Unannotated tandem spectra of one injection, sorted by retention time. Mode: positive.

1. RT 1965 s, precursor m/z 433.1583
mz | Abundance
98.985 | 8
147.118 | 8
189.166 | 2
215.146 | 2
223.054 | 3
245.000 | 17
279.117 | 3
321.032 | 7
377.096 | 11
433.158 | 100

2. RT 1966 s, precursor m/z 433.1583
mz | Abundance
215.206 | 7
245.056 | 12
279.102 | 23
313.248 | 7
320.985 | 45
322.944 | 12
335.236 | 39
377.107 | 100
378.133 | 7
415.390 | 14

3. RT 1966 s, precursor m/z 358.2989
mz | Abundance
116.054 | 62
141.960 | 26
191.109 | 100
334.857 | 28
338.244 | 30

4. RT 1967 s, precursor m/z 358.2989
mz | Abundance
191.173 | 34
193.096 | 10
266.284 | 5
267.131 | 6
295.236 | 4
298.279 | 6
313.254 | 15
340.319 | 26
341.241 | 100
342.112 | 7

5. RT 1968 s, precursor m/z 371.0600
mz | Abundance
129.044 | 8
194.990 | 24
241.122 | 6
259.123 | 23
294.981 | 12
310.928 | 11
328.986 | 100
329.947 | 5
353.106 | 41
355.104 | 81

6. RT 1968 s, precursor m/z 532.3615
mz | Abundance
319.113 | 12
375.176 | 100
431.240 | 32
487.303 | 5

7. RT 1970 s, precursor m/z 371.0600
mz | Abundance
194.953 | 21
241.191 | 6
259.189 | 18
295.043 | 8
311.038 | 8
328.974 | 100
352.369 | 7
353.118 | 26
354.224 | 6
355.089 | 94

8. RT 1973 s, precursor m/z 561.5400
mz | Abundance
255.128 | 25
280.312 | 59
282.336 | 43
501.439 | 39
502.337 | 15
505.147 | 32
515.312 | 20
518.202 | 17
543.443 | 39
544.491 | 100

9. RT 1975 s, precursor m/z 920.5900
mz | Abundance
283.288 | 9
312.234 | 8
637.521 | 18
638.369 | 100
639.452 | 79
649.656 | 11
882.391 | 7
885.002 | 7
902.515 | 10
903.599 | 30

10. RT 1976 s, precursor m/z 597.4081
mz | Abundance
219.182 | 68
339.369 | 2
367.440 | 5
455.137 | 100
455.855 | 8
524.385 | 3
541.275 | 2
579.342 | 4
580.463 | 17
585.641 | 2

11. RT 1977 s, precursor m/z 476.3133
mz | Abundance
301.197 | 6
375.031 | 5
401.260 | 7
418.481 | 6
424.866 | 5
431.439 | 9
432.334 | 8
458.393 | 33
459.387 | 100
468.025 | 7

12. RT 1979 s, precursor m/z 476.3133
mz | Abundance
301.252 | 7
304.337 | 6
335.278 | 7
364.236 | 5
371.308 | 5
416.367 | 12
431.685 | 6
441.338 | 13
458.502 | 37
459.309 | 100

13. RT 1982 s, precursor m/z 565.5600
mz | Abundance
271.266 | 9
279.096 | 5
282.221 | 43
283.287 | 80
284.258 | 49
335.156 | 18
377.254 | 4
453.205 | 6
509.195 | 100
510.279 | 4

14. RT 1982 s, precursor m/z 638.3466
mz | Abundance
337.027 | 4
338.032 | 3
393.090 | 9
394.094 | 8
470.125 | 3
525.185 | 9
526.189 | 25
581.248 | 14
582.252 | 100

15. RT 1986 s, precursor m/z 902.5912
mz | Abundance
550.302 | 15
603.609 | 39
621.449 | 100
668.194 | 15
784.435 | 22
858.543 | 14
872.211 | 15
873.307 | 19
885.790 | 14
902.598 | 80

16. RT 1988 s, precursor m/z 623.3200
mz | Abundance
147.118 | 30
148.122 | 16
245.000 | 26
321.032 | 8
377.096 | 13
378.099 | 14
433.159 | 54
434.162 | 91
435.165 | 38
623.324 | 100

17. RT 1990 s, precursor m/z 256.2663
mz | Abundance
114.117 | 11
149.191 | 19
163.079 | 15
196.238 | 18
214.161 | 30
221.249 | 11
226.085 | 13
228.256 | 19
238.243 | 100
239.217 | 45

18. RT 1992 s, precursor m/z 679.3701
mz | Abundance
177.155 | 15
398.264 | 20
435.511 | 15
549.341 | 16
603.146 | 18
621.397 | 15
623.263 | 16
643.359 | 26
661.453 | 55
662.450 | 100

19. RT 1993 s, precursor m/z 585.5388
mz | Abundance
304.218 | 29
307.307 | 29
444.034 | 41
525.454 | 56
527.425 | 43
543.381 | 40
567.573 | 80
568.487 | 100
577.203 | 31
585.530 | 79

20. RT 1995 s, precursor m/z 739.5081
mz | Abundance
219.152 | 24
303.150 | 17
521.416 | 100
522.392 | 4
721.554 | 6

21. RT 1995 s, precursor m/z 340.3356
mz | Abundance
92.040 | 21
95.086 | 44
97.102 | 40
109.102 | 56
135.117 | 21
172.008 | 26
186.024 | 50
190.018 | 41
322.313 | 81
324.990 | 100

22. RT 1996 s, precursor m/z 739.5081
mz | Abundance
169.984 | 3
219.105 | 27
303.130 | 15
521.374 | 100
522.345 | 3
683.469 | 3
721.634 | 7
739.514 | 19

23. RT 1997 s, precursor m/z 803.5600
mz | Abundance
219.135 | 100
220.135 | 74
221.254 | 18
386.956 | 13
407.300 | 15
437.910 | 17
522.428 | 16
546.619 | 18
786.032 | 38
786.724 | 69

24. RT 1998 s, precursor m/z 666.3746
mz | Abundance
215.145 | 2
223.054 | 3
271.209 | 7
279.117 | 8
335.181 | 10
433.159 | 5
453.127 | 6
509.190 | 37
565.254 | 15
621.317 | 100

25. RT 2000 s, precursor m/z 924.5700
mz | Abundance
301.175 | 74
503.540 | 57
643.883 | 56
804.961 | 58
861.820 | 66
862.662 | 50
888.486 | 62
906.467 | 96
907.333 | 53
915.359 | 100

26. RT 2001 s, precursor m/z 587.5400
mz | Abundance
92.860 | 49
201.225 | 56
230.101 | 52
370.180 | 100
446.717 | 55
531.271 | 83

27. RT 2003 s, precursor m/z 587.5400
mz | Abundance
331.273 | 9
370.234 | 33
489.431 | 10
513.595 | 9
531.443 | 25
552.455 | 13
553.112 | 10
569.542 | 100
570.499 | 28
578.492 | 24

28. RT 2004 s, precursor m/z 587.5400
mz | Abundance
328.219 | 22
370.164 | 42
447.178 | 25
471.120 | 24
515.542 | 24
531.452 | 25
552.151 | 23
569.443 | 100
570.436 | 73
575.208 | 22

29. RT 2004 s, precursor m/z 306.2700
mz | Abundance
182.968 | 5
196.951 | 7
291.967 | 6
306.268 | 100

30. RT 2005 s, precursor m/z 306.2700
mz | Abundance
123.060 | 10
189.183 | 34
222.132 | 15
248.236 | 28
250.171 | 14
260.280 | 10
264.054 | 19
271.128 | 26
288.171 | 83
289.290 | 100

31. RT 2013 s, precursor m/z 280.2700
mz | Abundance
95.087 | 2
109.102 | 2
114.093 | 2
123.118 | 2
151.150 | 2
165.166 | 2
179.181 | 2
245.229 | 13
263.240 | 22
280.267 | 100

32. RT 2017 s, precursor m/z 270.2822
mz | Abundance
128.016 | 5
163.145 | 5
174.207 | 4
194.875 | 6
211.246 | 6
213.262 | 10
229.186 | 6
234.272 | 28
252.195 | 100
253.232 | 41

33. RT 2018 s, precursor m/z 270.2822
mz | Abundance
113.042 | 6
143.187 | 5
144.186 | 6
158.127 | 100
215.085 | 7
224.122 | 6
228.095 | 14
234.289 | 6
252.148 | 51
253.231 | 18

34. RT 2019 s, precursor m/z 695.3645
mz | Abundance
311.376 | 80
415.444 | 28
524.007 | 25
621.526 | 29
622.569 | 53
637.312 | 100
639.562 | 45
673.158 | 23
677.458 | 71
678.431 | 51

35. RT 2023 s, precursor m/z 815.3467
mz | Abundance
116.969 | 28
120.102 | 2
153.019 | 3
177.087 | 3
184.075 | 16
195.038 | 100
356.127 | 3
455.094 | 3
491.895 | 2
551.280 | 3

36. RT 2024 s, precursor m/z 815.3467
mz | Abundance
195.054 | 100
559.600 | 9
573.677 | 4
587.733 | 6
630.831 | 8
730.758 | 4
796.828 | 6
797.562 | 8
798.641 | 8
806.384 | 4

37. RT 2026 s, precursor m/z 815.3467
mz | Abundance
194.928 | 100
342.960 | 6
545.392 | 6
559.588 | 14
630.563 | 12
709.057 | 5
730.485 | 7
770.564 | 4
797.802 | 5
798.561 | 14

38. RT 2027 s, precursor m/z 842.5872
mz | Abundance
523.247 | 87
539.952 | 85
561.660 | 72
585.594 | 97
586.520 | 100
641.573 | 70
655.176 | 56
722.873 | 65
783.283 | 76
795.615 | 65

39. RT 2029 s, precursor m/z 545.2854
mz | Abundance
264.058 | 3
435.275 | 100
482.502 | 7
483.389 | 4
486.417 | 5
487.503 | 4
489.339 | 23
526.993 | 11
527.706 | 26
528.501 | 9

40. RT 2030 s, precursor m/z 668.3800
mz | Abundance
280.120 | 4
336.183 | 5
337.185 | 4
455.133 | 4
510.193 | 14
511.196 | 25
566.259 | 4
567.259 | 12
622.318 | 11
623.323 | 100

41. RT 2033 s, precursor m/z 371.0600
mz | Abundance
129.036 | 5
194.970 | 23
259.209 | 14
268.975 | 4
295.004 | 7
310.883 | 8
328.976 | 87
343.251 | 5
353.253 | 23
355.082 | 100

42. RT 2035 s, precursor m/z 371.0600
mz | Abundance
195.044 | 18
259.201 | 10
268.854 | 4
294.989 | 10
311.161 | 9
329.025 | 90
352.434 | 4
353.221 | 24
354.243 | 4
355.130 | 100

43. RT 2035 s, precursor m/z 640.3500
mz | Abundance
117.093 | 6
152.896 | 6
174.016 | 5
377.706 | 5
427.976 | 5
434.163 | 8
452.527 | 5
528.196 | 15
583.252 | 21
584.257 | 100

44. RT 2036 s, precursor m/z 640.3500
mz | Abundance
298.196 | 3
359.051 | 3
387.217 | 3
434.270 | 10
528.319 | 3
582.286 | 8
583.354 | 26
584.310 | 100
622.870 | 24
623.527 | 42

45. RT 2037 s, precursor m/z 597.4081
mz | Abundance
170.156 | 57
198.187 | 27
219.177 | 100
339.304 | 45
367.335 | 97

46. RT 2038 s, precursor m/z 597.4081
mz | Abundance
219.144 | 100
339.242 | 18
367.316 | 32
524.264 | 6
541.239 | 3
579.504 | 6
580.374 | 15

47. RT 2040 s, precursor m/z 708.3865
mz | Abundance
184.040 | 3
607.503 | 7
621.341 | 97
622.091 | 5
647.147 | 4
663.571 | 100
667.403 | 38
668.271 | 3
678.425 | 4
690.772 | 7

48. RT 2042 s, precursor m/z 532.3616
mz | Abundance
319.112 | 12
375.176 | 100
431.239 | 31
487.299 | 3

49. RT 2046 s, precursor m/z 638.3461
mz | Abundance
337.026 | 5
353.190 | 2
393.090 | 11
394.093 | 7
470.127 | 2
525.183 | 8
526.188 | 28
581.247 | 15
582.251 | 100

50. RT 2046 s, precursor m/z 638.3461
mz | Abundance
526.223 | 3
581.301 | 20
582.262 | 100
583.386 | 3
621.341 | 17

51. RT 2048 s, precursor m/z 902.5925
mz | Abundance
560.283 | 7
601.328 | 4
603.510 | 100
604.338 | 13
605.555 | 12
621.466 | 11
622.677 | 9
624.759 | 12
884.483 | 7
885.886 | 29

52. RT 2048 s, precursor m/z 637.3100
mz | Abundance
147.119 | 3
337.027 | 11
353.191 | 4
393.091 | 24
469.123 | 5
525.186 | 42
581.249 | 100
637.308 | 11

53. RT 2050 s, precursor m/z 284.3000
mz | Abundance
151.147 | 4
185.204 | 3
199.251 | 3
228.283 | 4
230.268 | 4
247.257 | 6
248.216 | 25
249.260 | 53
266.256 | 50
267.232 | 100

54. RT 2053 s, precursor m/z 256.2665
mz | Abundance
102.121 | 47
137.088 | 16
142.072 | 12
167.135 | 15
197.196 | 11
200.228 | 10
224.252 | 13
228.225 | 18
238.281 | 100
239.221 | 28

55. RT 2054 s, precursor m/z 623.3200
mz | Abundance
336.220 | 10
361.081 | 10
417.184 | 57
433.157 | 37
434.170 | 63
435.216 | 14
510.237 | 28
511.236 | 40
566.343 | 35
567.285 | 100

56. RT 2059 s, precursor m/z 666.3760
mz | Abundance
215.145 | 3
223.054 | 3
271.208 | 6
279.117 | 9
335.180 | 11
433.158 | 4
453.127 | 6
509.190 | 40
565.253 | 16
621.316 | 100

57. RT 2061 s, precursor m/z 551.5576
mz | Abundance
270.284 | 46
282.286 | 100
295.363 | 2
463.473 | 2
495.306 | 9
533.442 | 7
534.165 | 2

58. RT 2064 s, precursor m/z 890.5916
mz | Abundance
563.471 | 3
565.216 | 5
577.603 | 3
591.671 | 7
603.716 | 6
621.323 | 100
622.441 | 3
805.863 | 4
872.540 | 9
873.903 | 14

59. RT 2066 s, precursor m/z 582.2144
mz | Abundance
355.106 | 4
371.061 | 83
519.210 | 11
525.235 | 19
526.183 | 100
565.454 | 12

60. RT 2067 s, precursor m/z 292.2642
mz | Abundance
124.023 | 11
136.942 | 27
138.094 | 19
222.188 | 13
232.081 | 20
232.985 | 16
234.112 | 10
273.329 | 15
274.264 | 100
275.124 | 43

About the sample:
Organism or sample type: Mus musculus
MS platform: LTQ Orbitrap Velos
Preparation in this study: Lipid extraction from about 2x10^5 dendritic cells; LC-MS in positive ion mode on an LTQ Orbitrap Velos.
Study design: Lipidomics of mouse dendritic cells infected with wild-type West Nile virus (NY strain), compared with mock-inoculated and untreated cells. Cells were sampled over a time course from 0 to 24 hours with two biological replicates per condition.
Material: dendritic cells
Method: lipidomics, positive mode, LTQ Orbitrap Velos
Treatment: mock inoculum
Time: 8 h
Data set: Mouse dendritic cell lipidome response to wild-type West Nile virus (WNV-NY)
